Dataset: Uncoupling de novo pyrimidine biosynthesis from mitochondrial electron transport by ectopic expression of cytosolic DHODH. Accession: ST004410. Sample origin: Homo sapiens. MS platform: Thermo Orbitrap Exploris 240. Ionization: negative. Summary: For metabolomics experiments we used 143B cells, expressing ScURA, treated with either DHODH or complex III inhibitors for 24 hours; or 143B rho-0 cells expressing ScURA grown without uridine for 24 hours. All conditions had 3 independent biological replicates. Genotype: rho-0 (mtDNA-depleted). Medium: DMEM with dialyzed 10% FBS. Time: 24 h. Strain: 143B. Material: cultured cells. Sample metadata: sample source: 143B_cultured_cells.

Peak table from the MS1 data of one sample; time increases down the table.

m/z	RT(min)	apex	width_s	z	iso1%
209.085	1.26	9.4e5	11	-	-
763.560	1.26	6.6e5	25	-	-
199.090	1.26	5.7e5	7	-	-
277.144	1.26	5.2e5	12	-	-
231.175	1.26	3.4e5	19	-	-
452.309	1.26	3.0e5	16	-	-
323.150	1.26	2.3e5	11	-	-
251.096	1.28	8.1e5	9	-	-
241.217	1.28	8.0e5	14	-	-
396.247	1.28	4.1e5	18	-	-
297.171	1.28	2.6e5	11	-	-
849.601	1.28	1.6e5	13	-	-
269.139	1.29	7.4e5	9	1	23
221.155	1.29	5.1e5	10	-	-
275.165	1.29	4.9e5	12	-	-
524.299	1.29	3.7e5	16	-	-
354.155	1.29	2.9e5	14	-	-
235.064	1.29	2.8e5	12	-	-
299.259	1.29	2.5e5	17	-	-
192.584	1.29	2.4e5	8	-	-
465.285	1.29	2.3e5	7	-	-
220.147	1.29	1.8e5	7	-	-
295.228	1.29	1.6e5	10	-	-
131.071	1.29	1.5e5	9	-	-
145.051	1.31	8.9e5	7	-	-
205.160	1.31	7.2e5	16	-	-
239.129	1.31	5.7e5	12	-	-
297.243	1.31	5.6e5	20	-	-
528.273	1.31	5.6e5	18	-	-
597.304	1.31	3.6e5	14	-	-
185.155	1.31	3.4e5	20	-	-
213.186	1.31	3.2e5	13	-	-
271.228	1.31	2.9e5	18	-	-
311.150	1.31	2.8e5	11	-	-
464.314	1.31	2.6e5	19	-	-
197.155	1.31	1.9e5	7	-	-
121.029	1.31	1.5e5	10	-	-
599.320	1.32	5.6e5	19	-	-
420.242	1.32	4.3e5	15	-	-
279.160	1.32	4.2e5	14	-	-
255.242	1.32	3.6e5	17	-	-
619.289	1.32	2.5e5	17	-	-
571.288	1.32	2.4e5	16	-	-
234.158	1.32	1.7e5	11	-	-
585.360	1.32	1.7e5	11	-	-
171.139	1.34	9.8e5	10	-	-
192.082	1.34	9.4e5	9	-	-
291.160	1.34	8.7e5	8	-	-
315.290	1.34	5.7e5	21	1	29
239.060	1.34	4.9e5	14	-	-
327.180	1.34	3.8e5	15	-	-
338.161	1.34	3.5e5	10	-	-
209.155	1.34	3.2e5	9	-	-
307.155	1.34	2.7e5	14	-	-
554.288	1.34	2.3e5	15	-	-
235.170	1.34	2.0e5	7	-	-
215.129	1.34	1.9e5	9	-	-
299.026	1.34	1.9e5	16	-	-
429.155	1.34	1.9e5	13	-	-
253.123	1.34	1.6e5	5	-	-
163.062	1.35	8.5e5	16	-	-
386.168	1.35	7.5e5	16	-	-
248.080	1.35	4.9e5	14	-	-
522.283	1.35	4.1e5	20	-	-
500.278	1.35	3.3e5	14	-	-
74.025	1.35	2.0e5	7	-	-
113.024	1.35	1.3e5	9	-	-
233.155	1.37	8.5e5	18	-	-
115.040	1.37	6.6e5	31	-	-
480.309	1.37	5.5e5	19	1	30
253.145	1.37	3.9e5	13	-	-
211.134	1.37	3.2e5	14	-	-
223.028	1.37	3.1e5	10	-	-
600.323	1.37	2.5e5	15	-	-
127.040	1.37	1.9e5	11	-	-
281.160	1.37	1.8e5	22	-	-
385.173	1.37	1.8e5	10	-	-
175.076	1.37	1.7e5	13	-	-
238.128	1.39	3.8e5	10	-	-
583.344	1.39	2.9e5	16	-	-
312.254	1.39	2.8e5	16	-	-
225.150	1.39	2.6e5	12	-	-
431.220	1.39	1.9e5	7	-	-
257.139	1.39	1.5e5	10	-	-
60.986	1.40	6.0e5	12	-	-
223.134	1.40	3.1e5	18	-	-
213.150	1.40	3.0e5	19	-	-
409.235	1.40	2.7e5	13	-	-
280.265	1.40	2.3e5	8	-	-
343.321	1.40	1.5e5	7	-	-
478.293	1.42	7.3e5	17	-	-
393.228	1.42	5.4e5	20	-	-
452.278	1.42	3.9e5	7	-	-
296.259	1.42	3.4e5	19	-	-
277.156	1.42	2.9e5	6	-	-
205.087	1.42	2.9e5	7	-	-
267.196	1.42	2.4e5	8	-	-
529.276	1.42	2.3e5	13	-	-
554.310	1.42	2.2e5	10	-	-
552.273	1.42	1.9e5	24	-	-
582.341	1.43	9.4e5	19	-	-
265.181	1.43	5.0e5	19	-	-
97.030	1.43	4.2e5	11	-	-
584.357	1.43	4.1e5	19	-	-
153.092	1.43	2.5e5	9	-	-
409.222	1.43	2.5e5	14	-	-
458.239	1.43	2.4e5	11	-	-
329.161	1.43	2.0e5	6	-	-
64.001	1.43	1.5e5	7	-	-
226.145	1.43	1.1e5	4	-	-
165.041	1.45	1.1e6	7	-	-
61.000	1.45	6.4e5	8	-	-
243.171	1.45	4.3e5	6	-	-
542.346	1.45	3.5e5	16	-	-
389.127	1.45	3.3e5	6	-	-
199.134	1.45	2.2e5	22	-	-
166.040	1.45	1.4e5	6	-	-
85.030	1.46	7.9e5	19	-	-
219.103	1.46	6.9e5	10	-	-
221.118	1.46	3.5e5	7	-	-
225.080	1.46	3.3e5	6	-	-
212.075	1.46	3.1e5	12	-	-
237.113	1.46	3.0e5	10	-	-
239.092	1.46	2.5e5	4	-	-
251.129	1.46	2.0e5	5	-	-
225.113	1.46	1.5e5	8	-	-
494.325	1.46	1.3e5	8	-	-
185.118	1.48	5.1e5	5	-	-
143.108	1.48	4.7e5	10	-	-
129.092	1.48	2.7e5	5	-	-
194.082	1.48	2.1e5	6	-	-
177.092	1.48	1.5e5	4	-	-
99.045	1.48	1.2e5	7	-	-
436.283	1.49	3.8e5	13	-	-
209.012	1.49	3.4e5	8	-	-
197.118	1.49	1.8e5	9	-	-
383.207	1.51	5.7e5	6	-	-
129.055	1.51	5.6e5	5	-	-
211.098	1.51	2.2e5	13	-	-
229.156	1.53	5.5e5	4	-	-
205.160	1.53	4.5e5	6	-	-
357.140	1.53	3.9e5	4	-	-
199.098	1.53	3.2e5	6	-	-
169.087	1.53	2.3e5	12	-	-
360.238	1.53	2.2e5	6	-	-
213.077	1.53	1.9e5	9	-	-
183.103	1.54	6.2e5	6	-	-
187.097	1.54	3.6e5	11	-	-
215.092	1.54	3.5e5	8	-	-
185.082	1.54	3.5e5	5	-	-
155.071	1.54	3.1e5	6	-	-
105.038	1.54	2.8e5	7	-	-
173.118	1.54	2.7e5	14	-	-
241.108	1.54	2.4e5	5	-	-
227.092	1.54	2.3e5	7	-	-
524.277	1.54	1.2e5	7	-	-
190.054	1.56	1.1e6	3	-	-
188.093	1.56	1.1e6	4	-	-
220.065	1.56	8.3e5	3	-	-
171.066	1.56	4.8e5	5	-	-
89.043	1.56	4.7e5	8	-	-
131.071	1.56	4.6e5	6	-	-
157.087	1.56	3.2e5	12	-	-
115.076	1.56	3.1e5	7	-	-
224.166	1.56	3.0e5	4	-	-
143.071	1.56	2.4e5	22	-	-
244.119	1.56	2.3e5	11	-	-
199.061	1.56	1.7e5	10	-	-
215.129	1.56	1.7e5	9	-	-
173.082	1.56	1.7e5	6	-	-
217.119	1.57	3.2e5	4	-	-
187.061	1.57	1.9e5	7	-	-
71.014	1.59	2.3e5	20	-	-
201.077	1.59	1.7e5	4	-	-
100.986	1.60	2.7e5	23	-	-
178.903	1.60	2.2e5	16	-	-
165.041	1.63	2.2e5	10	-	-
437.213	1.65	5.8e5	6	-	-
174.957	1.65	5.1e5	15	-	-
204.124	1.65	3.7e5	5	-	-
102.056	1.65	2.2e5	13	-	-
240.085	1.65	2.0e5	6	-	-
271.228	1.65	1.5e5	13	-	-
72.993	1.65	1.4e5	8	-	-
183.066	1.67	8.4e5	16	-	-
281.099	1.67	3.4e5	7	-	-
87.009	1.67	3.4e5	11	-	-
166.994	1.67	1.7e5	21	-	-
213.186	1.67	1.6e5	8	-	-
159.066	1.67	1.3e5	5	-	-
121.029	1.68	2.6e5	13	-	-
167.058	1.68	2.0e5	16	-	-
103.999	1.68	1.6e5	10	-	-
226.863	1.70	4.6e5	27	-	-
206.047	1.70	3.6e5	26	-	-
353.048	1.70	3.3e5	7	-	-
84.009	1.70	2.7e5	35	-	-
86.000	1.70	1.9e5	27	-	-
169.098	1.73	5.1e5	22	-	-
114.020	1.73	1.6e5	20	-	-
722.513	1.73	1.3e5	4	-	-
91.022	1.74	7.7e5	93	-	-
430.993	1.74	1.7e5	11	-	-
128.035	1.74	1.5e5	10	-	-
96.009	1.74	1.2e5	8	-	-
60.991	1.76	8.3e5	7	-	-
281.161	1.76	1.6e5	8	-	-
60.009	1.77	3.2e5	23	-	-
61.004	1.77	1.8e5	10	-	-
764.523	1.77	1.8e5	22	-	-
129.092	1.77	1.3e5	6	-	-
75.009	1.79	7.6e5	28	-	-
170.997	1.79	2.2e5	20	-	-
190.072	1.80	2.5e5	6	-	-
74.025	1.80	2.1e5	24	-	-
196.939	1.80	1.9e5	6	-	-
199.134	1.80	1.7e5	27	-	-
80.012	1.80	1.1e5	7	-	-
167.058	1.84	1.8e5	20	-	-
71.014	1.85	1.6e5	10	-	-
221.155	1.85	1.2e5	10	-	-
290.029	1.87	1.3e5	12	-	-
60.999	1.88	4.9e5	7	-	-
68.996	1.88	1.9e5	13	-	-
325.185	1.90	1.0e5	7	-	-
86.000	1.94	1.8e5	16	-	-
103.999	1.94	1.7e5	20	-	-
162.982	1.94	1.5e5	14	-	-
819.558	1.94	1.3e5	9	-	-
61.001	1.96	5.0e5	4	-	-
162.960	1.96	2.2e5	23	-	-
284.122	2.01	1.6e5	13	-	-
178.903	2.01	1.4e5	10	-	-
299.026	2.01	1.3e5	7	-	-
122.968	2.02	1.8e5	11	-	-
202.108	2.02	1.2e5	8	-	-
766.523	2.04	2.1e5	12	-	-
115.076	2.09	1.3e5	5	-	-
182.964	2.10	6.5e5	22	-	-
183.066	2.10	5.0e5	13	-	-
281.161	2.10	1.5e5	23	-	-
61.000	2.12	3.9e5	14	-	-
146.025	2.12	1.4e5	5	-	-
213.149	2.12	1.4e5	11	-	-
128.997	2.15	3.7e5	18	-	-
74.025	2.16	1.4e5	9	-	-
199.000	2.18	2.7e5	37	-	-
221.155	2.18	2.0e5	14	-	-
237.134	2.18	1.7e5	29	-	-
204.124	2.19	1.3e5	11	-	-
98.949	2.21	2.0e5	6	-	-
129.092	2.21	2.0e5	8	-	-
162.982	2.23	2.9e5	7	-	-
143.071	2.23	1.8e5	17	-	-
75.000	2.23	1.5e5	13	-	-
199.098	2.23	1.3e5	9	-	-
75.018	2.23	1.2e5	16	-	-
269.249	2.24	2.0e5	44	-	-
143.108	2.24	2.0e5	43	-	-
213.186	2.24	1.2e5	8	-	-
75.010	2.26	6.8e5	7	-	-
285.271	2.26	1.4e5	12	-	-
294.179	2.26	1.1e5	9	-	-
806.591	2.27	1.6e5	12	-	-
108.996	2.29	1.4e5	26	-	-
61.000	2.30	5.6e5	7	-	-
185.155	2.30	2.4e5	8	-	-
61.006	2.30	1.5e5	16	-	-
199.134	2.32	1.3e5	8	-	-
87.045	2.34	1.8e5	14	-	-
299.026	2.35	1.2e5	10	-	-
205.160	2.37	2.9e5	12	-	-
271.228	2.37	1.3e5	9	-	-
71.014	2.38	2.1e5	32	-	-
115.004	2.41	3.2e5	19	-	-
293.176	2.45	4.7e5	25	-	-
763.560	2.45	2.4e5	23	-	-
138.020	2.45	2.4e5	20	-	-
722.513	2.45	2.3e5	24	-	-
847.590	2.45	2.1e5	7	-	-
556.325	2.45	1.7e5	12	-	-
116.929	2.45	1.6e5	13	-	-
317.139	2.45	1.5e5	6	-	-
239.060	2.45	1.2e5	10	-	-
311.169	2.46	4.9e5	15	-	-
115.076	2.46	3.8e5	10	-	-
819.559	2.46	1.6e5	7	-	-
112.986	2.48	8.2e5	48	-	-
239.140	2.48	6.3e5	17	-	-
325.184	2.48	4.2e5	10	-	-
235.121	2.48	4.2e5	23	-	-
60.984	2.48	2.3e5	30	-	-
166.994	2.48	1.8e5	8	-	-
297.153	2.48	1.4e5	6	-	-
766.523	2.49	2.5e5	19	-	-
339.199	2.49	2.5e5	9	-	-
221.155	2.49	2.3e5	24	-	-
806.591	2.49	2.1e5	5	-	-
199.134	2.49	1.5e5	9	-	-
185.075	2.51	7.1e5	4	-	-
60.986	2.51	5.0e5	4	-	-
121.029	2.51	3.6e5	8	-	-
68.996	2.51	2.4e5	15	-	-
260.129	2.51	2.0e5	5	-	-
129.056	2.52	1.1e6	4	-	-
454.317	2.52	1.0e6	10	1	45
143.071	2.52	4.4e5	4	-	-
185.082	2.52	3.8e5	6	-	-
309.171	2.52	3.3e5	7	-	-
171.066	2.52	3.2e5	6	-	-
134.047	2.52	2.9e5	6	-	-
173.045	2.52	2.6e5	4	-	-
131.071	2.52	2.5e5	10	-	-
169.087	2.52	2.4e5	9	-	-
178.903	2.52	1.9e5	17	-	-
103.999	2.52	1.5e5	22	-	-
85.029	2.54	1.1e6	4	-	-
87.045	2.54	7.3e5	5	-	-
102.064	2.54	1.4e5	9	-	-
192.034	2.55	3.9e5	7	-	-
201.088	2.55	2.4e5	8	-	-
103.040	2.57	2.3e5	7	-	-
213.150	2.57	1.5e5	20	-	-
60.986	2.59	5.4e5	5	-	-
61.000	2.59	5.4e5	8	-	-
172.098	2.59	2.4e5	6	-	-
61.007	2.59	2.0e5	14	-	-
169.098	2.60	2.2e5	10	-	-
60.987	2.62	4.8e5	6	-	-
61.000	2.63	5.3e5	7	-	-
271.228	2.65	1.3e5	7	-	-
89.043	2.66	1.8e5	36	-	-
165.041	2.68	2.1e5	36	-	-
325.185	2.68	1.2e5	6	-	-
131.071	2.69	2.1e5	18	-	-
185.155	2.69	1.8e5	7	-	-
252.088	2.71	3.5e5	11	-	-
821.573	2.71	1.9e5	7	-	-
60.999	2.73	5.3e5	6	-	-
162.982	2.73	2.0e5	8	-	-
237.134	2.73	1.5e5	19	-	-
178.903	2.76	2.1e5	10	-	-
456.235	2.76	2.1e5	12	-	-
226.865	2.79	4.0e5	6	-	-
74.025	2.79	1.8e5	8	-	-
166.994	2.79	1.6e5	17	-	-
240.085	2.82	9.3e5	16	-	-
459.195	2.82	8.7e5	7	-	-
88.040	2.82	3.8e5	17	-	-
303.081	2.82	3.4e5	10	-	-
60.009	2.82	2.4e5	59	-	-
481.177	2.82	2.2e5	8	-	-
282.102	2.82	1.4e5	7	-	-
262.067	2.84	3.3e5	19	-	-
269.249	2.84	2.5e5	21	-	-
102.064	2.84	1.2e5	14	-	-
96.009	2.85	2.4e5	9	-	-
143.108	2.85	1.7e5	24	-	-
259.120	2.87	7.4e5	14	1	14
281.099	2.87	6.7e5	16	-	-
429.190	2.87	4.6e5	14	-	-
143.071	2.87	1.5e5	13	-	-
318.029	2.87	1.0e5	12	-	-
100.986	2.88	2.0e5	28	-	-
115.076	2.91	1.9e5	17	-	-
164.002	2.91	1.5e5	12	-	-
115.004	2.93	2.4e5	14	-	-
130.051	2.98	3.1e5	18	-	-
61.005	2.98	2.0e5	7	-	-
185.118	2.99	2.4e5	37	-	-
60.986	3.01	6.8e5	5	-	-
61.001	3.01	3.0e5	16	-	-
157.087	3.04	2.5e5	23	-	-
60.987	3.05	5.9e5	8	-	-
185.155	3.07	1.7e5	20	-	-
237.134	3.07	1.2e5	14	-	-
168.050	3.13	2.1e5	57	-	-
228.127	3.13	2.1e5	11	-	-
82.954	3.13	1.8e5	5	-	-
206.047	3.15	3.6e5	30	-	-
430.993	3.15	1.9e5	7	-	-
307.112	3.16	5.8e5	17	-	-
226.863	3.16	4.6e5	43	-	-
219.107	3.16	2.2e5	6	-	-
311.169	3.18	1.5e5	10	-	-
160.062	3.19	2.7e5	16	-	-
178.903	3.19	1.9e5	24	-	-
60.987	3.21	6.0e5	9	-	-
238.128	3.21	1.3e5	7	-	-
162.982	3.21	1.3e5	14	-	-
181.051	3.22	1.1e6	12	1	19
312.011	3.26	1.3e5	8	-	-
226.863	3.27	5.5e5	8	-	-
101.024	3.27	3.2e5	29	-	-
143.071	3.29	1.9e5	12	-	-
169.098	3.33	4.0e5	19	-	-
61.000	3.35	6.1e5	8	-	-
187.042	3.35	5.7e5	9	-	-
167.058	3.35	1.7e5	13	-	-
157.123	3.38	4.1e5	11	-	-
